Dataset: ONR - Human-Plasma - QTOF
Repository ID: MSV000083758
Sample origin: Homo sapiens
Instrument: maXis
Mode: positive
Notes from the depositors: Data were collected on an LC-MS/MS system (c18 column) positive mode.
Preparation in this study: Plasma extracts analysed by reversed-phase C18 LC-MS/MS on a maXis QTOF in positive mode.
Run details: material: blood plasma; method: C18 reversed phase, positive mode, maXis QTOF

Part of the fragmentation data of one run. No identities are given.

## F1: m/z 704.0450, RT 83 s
(175.032 m/z, 12.1) (644.009 m/z, 100.0) (645.011 m/z, 13.5)

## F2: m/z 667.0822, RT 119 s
(540.003 m/z, 10.1) (622.030 m/z, 100.0) (623.029 m/z, 16.8)

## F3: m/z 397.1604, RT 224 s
(232.166 m/z, 1.8) (234.152 m/z, 2.1) (361.186 m/z, 7.0) (362.188 m/z, 2.2) (397.160 m/z, 100.0)

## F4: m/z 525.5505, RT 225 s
(330.071 m/z, 100.0)

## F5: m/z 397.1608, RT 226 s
(115.958 m/z, 4.6) (188.914 m/z, 3.4) (234.152 m/z, 4.3) (361.187 m/z, 6.4) (397.159 m/z, 100.0)

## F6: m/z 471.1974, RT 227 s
(122.055 m/z, 0.8) (145.052 m/z, 1.0) (156.075 m/z, 3.3) (285.131 m/z, 0.9) (311.075 m/z, 1.2) (318.065 m/z, 1.2) (353.092 m/z, 2.0) (361.185 m/z, 0.9) (435.219 m/z, 9.0) (436.229 m/z, 3.0) (471.197 m/z, 100.0)

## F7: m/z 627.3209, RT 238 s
(457.978 m/z, 2.9) (542.003 m/z, 4.3) (560.023 m/z, 3.6) (569.309 m/z, 8.0) (624.034 m/z, 29.6) (625.033 m/z, 9.1) (627.319 m/z, 100.0)

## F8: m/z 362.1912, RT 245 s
(361.164 m/z, 22.3) (362.193 m/z, 100.0)

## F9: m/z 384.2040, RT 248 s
(80.947 m/z, 4.7) (189.039 m/z, 4.0) (381.690 m/z, 4.7) (384.203 m/z, 100.0)

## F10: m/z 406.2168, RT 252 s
(240.110 m/z, 4.9) (246.185 m/z, 8.7) (403.708 m/z, 4.8) (404.208 m/z, 4.1) (406.217 m/z, 100.0)

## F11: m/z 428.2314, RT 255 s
(133.086 m/z, 3.5) (321.122 m/z, 1.6) (425.216 m/z, 2.3) (425.729 m/z, 3.5) (426.246 m/z, 2.3) (428.232 m/z, 100.0)

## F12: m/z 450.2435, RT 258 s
(109.078 m/z, 1.5) (133.085 m/z, 2.8) (177.113 m/z, 1.7) (233.068 m/z, 2.0) (239.088 m/z, 1.7) (288.196 m/z, 2.3) (304.192 m/z, 2.7) (425.217 m/z, 3.8) (434.251 m/z, 1.9) (447.236 m/z, 5.2) (447.741 m/z, 2.6) (450.243 m/z, 100.0)

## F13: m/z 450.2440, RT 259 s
(196.086 m/z, 5.9) (233.084 m/z, 4.1) (436.268 m/z, 4.9) (448.271 m/z, 4.0) (450.243 m/z, 100.0)

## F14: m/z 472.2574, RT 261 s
(89.059 m/z, 1.6) (133.087 m/z, 1.3) (144.077 m/z, 3.6) (174.072 m/z, 1.4) (177.111 m/z, 1.6) (205.092 m/z, 1.0) (252.087 m/z, 1.1) (290.212 m/z, 3.9) (368.239 m/z, 1.4) (414.254 m/z, 1.2) (415.248 m/z, 1.3) (469.253 m/z, 2.7) (469.746 m/z, 1.1) (472.257 m/z, 100.0)

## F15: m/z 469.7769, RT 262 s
(89.061 m/z, 37.2) (133.085 m/z, 84.3) (144.077 m/z, 40.1) (290.210 m/z, 100.0) (452.263 m/z, 51.2) (467.219 m/z, 32.6)

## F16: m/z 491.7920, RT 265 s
(332.223 m/z, 5.0) (355.049 m/z, 4.2) (453.182 m/z, 11.0) (489.164 m/z, 100.0) (490.165 m/z, 26.0)

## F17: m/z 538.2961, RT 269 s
(89.060 m/z, 1.0) (133.082 m/z, 1.3) (144.076 m/z, 1.1) (177.113 m/z, 1.2) (218.094 m/z, 1.1) (221.141 m/z, 1.1) (535.284 m/z, 2.4) (535.790 m/z, 1.5) (536.278 m/z, 1.6) (536.314 m/z, 1.3) (538.295 m/z, 100.0)

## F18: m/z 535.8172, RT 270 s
(90.977 m/z, 80.9) (144.078 m/z, 100.0) (177.114 m/z, 98.9)

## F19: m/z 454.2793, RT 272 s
(129.052 m/z, 2.7) (182.153 m/z, 6.0) (290.211 m/z, 63.3) (291.214 m/z, 13.9) (308.224 m/z, 9.0) (434.253 m/z, 2.7) (436.266 m/z, 13.3) (452.269 m/z, 5.1) (454.281 m/z, 100.0)

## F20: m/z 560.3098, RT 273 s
(387.201 m/z, 2.4) (557.299 m/z, 3.0) (560.310 m/z, 100.0)

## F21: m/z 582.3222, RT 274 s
(226.952 m/z, 2.8) (579.302 m/z, 4.6) (580.314 m/z, 2.2) (582.323 m/z, 100.0)

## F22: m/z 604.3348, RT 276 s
(133.083 m/z, 2.2) (134.088 m/z, 1.6) (177.115 m/z, 3.0) (601.310 m/z, 1.6) (601.826 m/z, 3.9) (604.336 m/z, 100.0)

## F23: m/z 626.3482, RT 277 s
(541.006 m/z, 9.1) (559.017 m/z, 4.1) (622.029 m/z, 4.2) (623.032 m/z, 100.0) (624.033 m/z, 30.8) (626.348 m/z, 90.2)

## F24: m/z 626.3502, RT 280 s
(133.084 m/z, 5.5) (541.010 m/z, 11.9) (559.028 m/z, 4.4) (622.029 m/z, 7.3) (623.030 m/z, 100.0) (624.032 m/z, 27.1) (626.344 m/z, 9.1)

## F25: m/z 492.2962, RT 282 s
(328.228 m/z, 5.2) (346.239 m/z, 10.7) (364.254 m/z, 5.0) (492.298 m/z, 100.0)

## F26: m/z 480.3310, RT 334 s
(288.271 m/z, 8.7) (316.265 m/z, 72.5) (317.265 m/z, 16.5) (334.276 m/z, 15.4) (478.328 m/z, 4.8) (480.333 m/z, 100.0)

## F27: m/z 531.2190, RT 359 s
(199.021 m/z, 5.7) (309.182 m/z, 28.5) (310.187 m/z, 9.8) (327.188 m/z, 3.0) (355.188 m/z, 73.8) (356.192 m/z, 23.5) (373.193 m/z, 3.3) (485.211 m/z, 7.5) (531.221 m/z, 100.0)

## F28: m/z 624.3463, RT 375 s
(540.006 m/z, 11.9) (558.017 m/z, 4.7) (622.029 m/z, 100.0)

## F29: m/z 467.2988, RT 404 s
(351.184 m/z, 4.8) (465.281 m/z, 19.1) (467.296 m/z, 100.0)

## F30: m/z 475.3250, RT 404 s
(80.948 m/z, 4.6) (475.324 m/z, 100.0)

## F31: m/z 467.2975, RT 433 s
(151.112 m/z, 4.5) (333.244 m/z, 5.7) (465.273 m/z, 6.4) (467.297 m/z, 100.0)

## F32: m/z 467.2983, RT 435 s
(137.095 m/z, 4.4) (159.121 m/z, 4.1) (385.290 m/z, 7.3) (429.331 m/z, 5.6) (467.297 m/z, 100.0)

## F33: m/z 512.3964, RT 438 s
(102.089 m/z, 15.0) (123.116 m/z, 29.5) (255.232 m/z, 40.4) (256.236 m/z, 11.7) (312.290 m/z, 100.0) (313.291 m/z, 23.0) (338.304 m/z, 5.0) (512.394 m/z, 25.5)

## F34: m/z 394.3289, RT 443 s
(394.330 m/z, 100.0)

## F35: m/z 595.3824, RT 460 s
(509.265 m/z, 4.6) (595.383 m/z, 100.0)

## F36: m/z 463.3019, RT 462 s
(127.035 m/z, 3.4) (165.092 m/z, 11.3) (186.087 m/z, 4.7) (343.216 m/z, 4.2) (345.243 m/z, 3.4) (346.237 m/z, 4.1) (463.303 m/z, 100.0)

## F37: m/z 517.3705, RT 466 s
(343.219 m/z, 4.0) (345.238 m/z, 2.7) (446.231 m/z, 3.2) (481.293 m/z, 2.7) (517.370 m/z, 100.0)

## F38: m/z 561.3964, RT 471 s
(282.277 m/z, 2.6) (317.208 m/z, 4.5) (559.368 m/z, 3.0) (561.398 m/z, 100.0)

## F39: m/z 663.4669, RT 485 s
(345.242 m/z, 3.9) (425.287 m/z, 3.3) (660.359 m/z, 2.9) (663.468 m/z, 100.0)

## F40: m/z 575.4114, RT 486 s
(317.206 m/z, 3.5) (343.223 m/z, 2.5) (345.233 m/z, 4.5) (575.414 m/z, 100.0)

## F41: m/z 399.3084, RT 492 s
(283.273 m/z, 5.2) (311.298 m/z, 22.9) (312.302 m/z, 5.8) (343.224 m/z, 15.0) (397.201 m/z, 5.9) (399.307 m/z, 100.0)

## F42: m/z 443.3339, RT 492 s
(80.948 m/z, 4.3) (389.347 m/z, 14.2) (443.334 m/z, 100.0)

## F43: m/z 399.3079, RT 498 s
(311.293 m/z, 100.0) (312.299 m/z, 21.5) (313.297 m/z, 4.3) (399.309 m/z, 59.7)

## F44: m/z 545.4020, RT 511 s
(80.945 m/z, 2.7) (545.404 m/z, 100.0)

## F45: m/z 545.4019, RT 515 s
(345.238 m/z, 6.8) (346.244 m/z, 3.1) (545.403 m/z, 100.0)

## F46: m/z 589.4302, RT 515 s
(80.947 m/z, 4.3) (587.548 m/z, 46.2) (589.429 m/z, 100.0)

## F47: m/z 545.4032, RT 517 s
(216.922 m/z, 3.3) (545.403 m/z, 100.0)

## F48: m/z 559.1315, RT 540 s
(559.129 m/z, 100.0) (559.420 m/z, 19.8)

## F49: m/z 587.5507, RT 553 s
(242.848 m/z, 3.3) (361.233 m/z, 8.3) (587.550 m/z, 100.0)

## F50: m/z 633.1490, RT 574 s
(184.889 m/z, 2.1) (216.923 m/z, 1.6) (223.061 m/z, 2.7) (225.054 m/z, 2.1) (285.009 m/z, 2.4) (287.009 m/z, 1.6) (299.057 m/z, 1.5) (355.071 m/z, 3.1) (356.066 m/z, 2.5) (357.073 m/z, 4.0) (358.069 m/z, 1.9) (360.027 m/z, 2.0) (373.102 m/z, 2.1) (633.151 m/z, 100.0)

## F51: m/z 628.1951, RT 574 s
(149.044 m/z, 12.9) (223.063 m/z, 47.9) (225.043 m/z, 27.2) (266.999 m/z, 20.8) (281.050 m/z, 18.0) (285.010 m/z, 39.6) (299.060 m/z, 41.0) (341.020 m/z, 12.9) (355.069 m/z, 100.0) (356.069 m/z, 34.2) (357.070 m/z, 22.9) (359.028 m/z, 19.4) (371.107 m/z, 16.7) (429.086 m/z, 16.1)

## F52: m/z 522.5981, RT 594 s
(190.903 m/z, 2.4) (270.318 m/z, 3.5) (522.598 m/z, 100.0)

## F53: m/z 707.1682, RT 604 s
(184.888 m/z, 2.1) (223.062 m/z, 1.5) (225.044 m/z, 1.3) (281.052 m/z, 1.2) (284.812 m/z, 1.2) (343.017 m/z, 1.1) (355.065 m/z, 1.9) (356.072 m/z, 3.5) (357.067 m/z, 4.0) (358.071 m/z, 1.4) (360.037 m/z, 1.1) (361.022 m/z, 1.2) (705.463 m/z, 1.2) (707.168 m/z, 100.0)

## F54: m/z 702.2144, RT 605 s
(223.061 m/z, 21.5) (224.063 m/z, 13.7) (225.044 m/z, 16.5) (266.999 m/z, 11.2) (285.010 m/z, 34.1) (299.060 m/z, 43.0) (341.019 m/z, 25.6) (355.069 m/z, 100.0) (356.069 m/z, 24.1) (357.073 m/z, 11.6) (359.029 m/z, 34.4) (371.099 m/z, 13.2) (429.091 m/z, 18.2) (430.089 m/z, 11.1)

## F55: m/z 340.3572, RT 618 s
(107.086 m/z, 4.9) (340.359 m/z, 100.0)

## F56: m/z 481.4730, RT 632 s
(80.947 m/z, 6.0) (163.072 m/z, 5.5) (196.862 m/z, 5.2) (198.184 m/z, 6.1) (223.092 m/z, 8.1) (225.231 m/z, 13.9) (226.218 m/z, 90.0) (227.220 m/z, 23.3) (243.242 m/z, 17.5) (281.296 m/z, 15.1) (282.279 m/z, 100.0) (283.282 m/z, 17.0) (299.302 m/z, 12.7) (310.312 m/z, 11.7)

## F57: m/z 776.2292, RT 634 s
(167.054 m/z, 9.5) (223.062 m/z, 29.6) (281.051 m/z, 11.1) (285.009 m/z, 13.9) (299.061 m/z, 30.9) (300.061 m/z, 9.8) (341.018 m/z, 9.5) (355.070 m/z, 100.0) (356.073 m/z, 28.0) (357.069 m/z, 16.1) (359.029 m/z, 25.0) (371.099 m/z, 20.0) (372.101 m/z, 10.1) (429.089 m/z, 22.1)

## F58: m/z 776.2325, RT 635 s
(223.062 m/z, 35.4) (225.043 m/z, 13.6) (281.052 m/z, 15.2) (285.007 m/z, 16.3) (299.063 m/z, 35.4) (300.058 m/z, 13.2) (355.070 m/z, 100.0) (356.070 m/z, 38.2) (357.071 m/z, 19.9) (359.028 m/z, 54.7) (360.030 m/z, 13.6) (371.100 m/z, 38.9) (372.106 m/z, 13.7) (429.088 m/z, 17.7)

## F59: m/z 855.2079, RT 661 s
(223.064 m/z, 12.6) (281.054 m/z, 7.7) (299.065 m/z, 12.1) (355.071 m/z, 26.2) (356.073 m/z, 20.4) (357.068 m/z, 20.2) (359.030 m/z, 7.4) (360.028 m/z, 7.8) (361.027 m/z, 8.4) (371.101 m/z, 8.6) (372.100 m/z, 8.1) (429.087 m/z, 6.8) (431.085 m/z, 7.3) (855.206 m/z, 100.0)

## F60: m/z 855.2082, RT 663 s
(190.899 m/z, 7.1) (223.063 m/z, 10.6) (299.059 m/z, 11.5) (341.022 m/z, 7.8) (355.069 m/z, 31.0) (356.069 m/z, 18.6) (357.066 m/z, 17.3) (359.028 m/z, 8.5) (361.023 m/z, 8.9) (371.101 m/z, 11.5) (373.097 m/z, 11.1) (429.090 m/z, 8.3) (430.089 m/z, 7.2) (855.207 m/z, 100.0)

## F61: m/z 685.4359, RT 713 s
(685.436 m/z, 100.0)

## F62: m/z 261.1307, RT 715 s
(147.078 m/z, 2.8) (259.117 m/z, 5.6) (261.130 m/z, 100.0)

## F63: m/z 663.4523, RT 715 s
(132.986 m/z, 4.6) (323.154 m/z, 4.7) (383.149 m/z, 7.6) (439.204 m/z, 50.0) (440.206 m/z, 9.4) (495.268 m/z, 100.0) (496.268 m/z, 30.4) (497.269 m/z, 11.6) (551.330 m/z, 69.8) (552.337 m/z, 27.1) (607.393 m/z, 37.6) (608.395 m/z, 15.2) (661.472 m/z, 6.0) (663.455 m/z, 28.5)

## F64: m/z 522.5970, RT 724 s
(90.975 m/z, 4.5) (123.041 m/z, 4.2) (132.987 m/z, 3.1) (137.052 m/z, 4.2) (177.091 m/z, 2.8) (203.109 m/z, 3.3) (216.924 m/z, 6.5) (221.118 m/z, 2.9) (226.951 m/z, 4.9) (235.134 m/z, 2.8) (237.105 m/z, 4.6) (277.142 m/z, 3.7) (519.344 m/z, 3.0) (522.599 m/z, 100.0)

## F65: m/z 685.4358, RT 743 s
(123.038 m/z, 3.7) (193.083 m/z, 4.4) (197.078 m/z, 3.8) (211.091 m/z, 4.5) (216.922 m/z, 3.7) (218.919 m/z, 5.0) (226.953 m/z, 15.4) (237.109 m/z, 4.5) (239.130 m/z, 4.5) (311.146 m/z, 4.1) (321.163 m/z, 4.9) (683.437 m/z, 5.4) (683.632 m/z, 4.4) (685.436 m/z, 100.0)

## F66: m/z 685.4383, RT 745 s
(90.977 m/z, 5.0) (123.040 m/z, 7.5) (137.057 m/z, 5.0) (181.084 m/z, 5.7) (205.046 m/z, 5.7) (209.081 m/z, 4.5) (216.924 m/z, 5.1) (226.949 m/z, 8.4) (237.113 m/z, 4.6) (243.940 m/z, 4.0) (279.120 m/z, 4.4) (683.436 m/z, 7.1) (683.625 m/z, 5.0) (685.434 m/z, 100.0)

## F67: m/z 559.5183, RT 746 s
(90.975 m/z, 5.0) (129.986 m/z, 3.9) (158.961 m/z, 7.4) (161.020 m/z, 3.2) (175.036 m/z, 4.9) (183.061 m/z, 3.7) (193.083 m/z, 4.4) (223.094 m/z, 4.3) (226.952 m/z, 8.1) (255.119 m/z, 3.3) (557.370 m/z, 3.6) (557.406 m/z, 3.3) (557.447 m/z, 6.3) (559.516 m/z, 100.0)

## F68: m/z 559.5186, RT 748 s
(90.976 m/z, 4.8) (123.042 m/z, 9.6) (158.963 m/z, 10.2) (181.048 m/z, 3.6) (181.088 m/z, 3.4) (197.079 m/z, 3.8) (205.044 m/z, 5.2) (216.923 m/z, 3.9) (295.147 m/z, 3.4) (297.129 m/z, 4.6) (557.300 m/z, 4.4) (557.491 m/z, 4.0) (557.536 m/z, 3.9) (559.517 m/z, 100.0)

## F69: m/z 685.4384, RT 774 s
(90.975 m/z, 4.9) (123.040 m/z, 6.5) (158.964 m/z, 5.6) (165.047 m/z, 6.8) (209.074 m/z, 5.5) (226.951 m/z, 6.1) (230.984 m/z, 5.7) (235.127 m/z, 5.1) (277.140 m/z, 6.6) (283.116 m/z, 8.2) (315.190 m/z, 6.1) (327.015 m/z, 4.7) (341.165 m/z, 5.4) (685.436 m/z, 100.0)

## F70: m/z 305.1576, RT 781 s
(80.946 m/z, 4.6) (167.992 m/z, 4.2) (303.141 m/z, 14.4) (305.158 m/z, 100.0)
